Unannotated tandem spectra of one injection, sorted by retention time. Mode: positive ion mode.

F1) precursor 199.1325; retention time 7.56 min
Mz 118.086 Int 100
Mz 181.122 Int 84
Mz 199.132 Int 53

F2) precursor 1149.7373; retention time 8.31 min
Mz 70.065 Int 2
Mz 86.097 Int 45
Mz 87.100 Int 2
Mz 136.076 Int 55
Mz 185.165 Int 19
Mz 213.160 Int 16
Mz 1149.739 Int 100

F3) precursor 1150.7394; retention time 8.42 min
Mz 86.097 Int 100
Mz 136.076 Int 96
Mz 213.160 Int 31
Mz 229.154 Int 13

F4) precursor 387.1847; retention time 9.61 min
Mz 83.050 Int 5
Mz 105.070 Int 100
Mz 175.016 Int 21

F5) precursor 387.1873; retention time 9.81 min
Mz 79.054 Int 4
Mz 105.070 Int 100
Mz 175.016 Int 41
Mz 331.131 Int 19
Mz 387.192 Int 18

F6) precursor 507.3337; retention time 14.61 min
Mz 86.097 Int 11
Mz 104.107 Int 100
Mz 125.000 Int 11
Mz 184.073 Int 38

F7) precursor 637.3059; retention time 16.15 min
Mz 83.050 Int 5
Mz 184.074 Int 50
Mz 337.024 Int 62
Mz 393.087 Int 40
Mz 637.305 Int 100

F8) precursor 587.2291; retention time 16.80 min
Mz 455.225 Int 5
Mz 483.219 Int 13
Mz 511.213 Int 12
Mz 587.228 Int 100

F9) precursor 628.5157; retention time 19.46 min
Mz 81.070 Int 5
Mz 85.029 Int 68
Mz 151.148 Int 20
Mz 628.512 Int 100

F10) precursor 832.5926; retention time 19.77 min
Mz 104.107 Int 30
Mz 132.102 Int 17
Mz 184.074 Int 100
Mz 786.551 Int 11
Mz 832.590 Int 54

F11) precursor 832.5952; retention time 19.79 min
Mz 104.108 Int 37
Mz 132.102 Int 21
Mz 184.074 Int 100
Mz 786.550 Int 11
Mz 832.590 Int 62

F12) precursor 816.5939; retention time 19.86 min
Mz 104.107 Int 52
Mz 184.074 Int 100
Mz 798.586 Int 5
Mz 814.569 Int 27
Mz 816.593 Int 57

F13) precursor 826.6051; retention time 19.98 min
Mz 104.108 Int 16
Mz 184.074 Int 100
Mz 823.637 Int 7
Mz 826.601 Int 23

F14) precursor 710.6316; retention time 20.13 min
Mz 85.029 Int 77
Mz 95.086 Int 4
Mz 184.074 Int 12
Mz 710.627 Int 100

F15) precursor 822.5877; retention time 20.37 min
Mz 104.107 Int 96
Mz 132.102 Int 31
Mz 184.074 Int 92
Mz 820.569 Int 2
Mz 822.585 Int 100

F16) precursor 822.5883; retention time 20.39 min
Mz 104.107 Int 92
Mz 132.102 Int 31
Mz 184.073 Int 76
Mz 822.585 Int 100

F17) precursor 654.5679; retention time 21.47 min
Mz 85.029 Int 100
Mz 95.086 Int 6
Mz 144.102 Int 10
Mz 652.548 Int 13
Mz 654.565 Int 99

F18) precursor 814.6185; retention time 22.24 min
Mz 86.097 Int 5
Mz 184.074 Int 98
Mz 276.269 Int 15
Mz 814.617 Int 100

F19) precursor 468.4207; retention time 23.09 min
Mz 83.086 Int 11
Mz 97.101 Int 15
Mz 123.117 Int 3
Mz 468.419 Int 100

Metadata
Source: Orbicella faveolata
Instrument: impact II
Preparation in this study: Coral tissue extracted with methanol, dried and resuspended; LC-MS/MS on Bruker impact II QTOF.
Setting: Looe
Health: healthy (SCTLD absent)
Time: Summer
Material: coral tissue extract
Data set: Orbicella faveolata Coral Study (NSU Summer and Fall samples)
